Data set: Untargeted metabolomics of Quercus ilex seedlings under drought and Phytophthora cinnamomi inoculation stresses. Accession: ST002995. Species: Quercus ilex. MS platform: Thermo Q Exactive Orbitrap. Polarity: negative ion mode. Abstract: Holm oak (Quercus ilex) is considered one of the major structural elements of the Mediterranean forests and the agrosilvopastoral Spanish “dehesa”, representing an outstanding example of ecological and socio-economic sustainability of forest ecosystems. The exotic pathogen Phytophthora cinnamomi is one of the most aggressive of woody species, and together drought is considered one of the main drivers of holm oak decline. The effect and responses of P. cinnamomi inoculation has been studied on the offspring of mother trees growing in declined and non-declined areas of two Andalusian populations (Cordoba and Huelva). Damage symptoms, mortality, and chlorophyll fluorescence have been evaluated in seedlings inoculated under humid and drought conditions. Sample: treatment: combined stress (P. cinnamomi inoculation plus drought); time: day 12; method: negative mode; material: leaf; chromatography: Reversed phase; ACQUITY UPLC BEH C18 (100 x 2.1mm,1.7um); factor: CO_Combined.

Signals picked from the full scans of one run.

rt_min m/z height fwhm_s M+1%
5.60 537.198 2.1e6 3 28
5.60 505.193 1.4e6 3 -
5.60 583.280 1.3e6 3 48
5.60 515.175 1.1e6 3 32
5.60 285.040 1.0e6 3 20
5.60 571.128 9.6e5 3 28
5.60 399.033 9.6e5 3 27
5.60 514.324 9.4e5 3 26
5.60 601.117 7.8e5 3 25
5.61 279.124 1.4e6 3 16
5.61 565.322 1.3e6 3 31
5.61 471.150 1.1e6 3 22
5.61 513.159 1.4e6 3 24
5.61 349.093 9.3e5 3 -
5.62 463.086 3.2e6 3 24
5.62 487.182 2.3e6 3 23
5.62 555.169 8.8e5 3 -
5.63 359.135 6.6e6 3 18
5.63 477.198 4.5e6 3 26
5.63 649.211 9.4e5 2 25
5.64 581.224 6.6e6 3 31
5.64 565.229 2.9e6 2 33
5.64 611.234 2.2e6 3 32
5.64 603.229 1.3e6 3 33
5.64 485.189 2.4e6 2 22
5.64 166.994 9.8e5 9 -
5.64 465.198 9.5e5 3 30
5.65 619.201 1.4e6 3 34
5.65 459.130 1.3e6 3 28
5.65 471.187 3.4e6 3 27
5.65 505.208 3.2e6 2 32
5.65 439.182 3.1e6 3 20
5.65 110.976 2.9e6 2 -
5.65 539.174 2.5e6 3 25
5.65 563.196 2.2e6 4 26
5.65 507.169 1.1e6 3 24
5.65 547.180 9.5e5 4 27
5.65 603.185 9.3e5 3 25
5.65 435.129 7.7e5 3 31
5.66 112.982 2.9e6 6 -
5.66 259.110 1.7e6 3 14
5.66 361.150 1.6e6 4 16
5.66 368.056 1.4e6 3 20
5.66 307.140 1.4e6 5 16
5.66 377.160 3.6e6 3 23
5.66 441.198 2.2e6 3 23
5.66 179.108 1.4e6 3 13
5.66 491.153 1.3e6 3 26
5.66 203.129 1.0e6 3 -
5.67 577.190 2.6e6 3 22
5.67 515.190 1.8e6 3 25
5.67 541.208 1.2e6 3 -
5.67 337.127 1.1e6 3 17
5.67 563.233 9.3e5 3 -
5.67 542.210 8.4e5 3 21
5.68 593.206 6.2e6 3 25
5.68 521.166 1.0e6 3 33
5.68 599.198 9.1e5 3 27
5.68 603.206 8.4e5 3 28
5.68 535.218 6.3e6 3 32
5.68 523.182 3.1e6 3 32
5.69 423.166 5.2e6 3 23
5.69 521.187 7.7e5 3 20
5.69 621.159 1.6e6 3 27
5.69 507.208 1.5e6 13 35
5.69 879.214 1.2e6 3 45
5.70 637.175 1.9e6 3 31
5.70 451.103 2.0e6 3 27
5.70 515.044 1.5e6 3 -
5.70 895.121 1.2e6 2 52
5.70 551.178 1.0e6 3 32
5.71 112.982 2.8e6 12 -
5.71 435.223 2.7e6 3 20
5.71 449.062 2.2e6 3 -
5.71 375.166 1.8e6 3 21
5.71 589.191 1.0e6 3 23
5.71 503.178 8.6e5 7 28
5.71 521.202 2.3e6 3 27
5.71 475.182 2.1e6 3 21
5.71 489.160 1.5e6 4 25
5.71 635.196 1.2e6 2 30
5.71 503.211 1.0e6 3 24
5.72 449.203 1.1e6 9 -
5.72 389.145 8.6e5 5 19
5.72 501.161 8.4e5 4 28
5.73 477.067 2.1e6 3 22
5.73 597.218 2.0e6 3 32
5.73 473.128 1.5e6 3 22
5.73 575.197 1.5e6 3 -
5.73 427.122 1.0e6 3 21
5.73 499.180 9.6e5 3 23
5.73 549.122 9.4e5 3 28
5.73 447.090 9.2e5 5 27
5.73 171.066 7.7e5 6 -
5.74 619.201 5.7e6 3 34
5.74 531.075 3.7e6 3 27
5.74 555.223 2.7e6 4 36
5.74 603.185 2.6e6 3 32
5.74 561.065 2.6e6 3 26
5.74 541.184 1.4e6 3 31
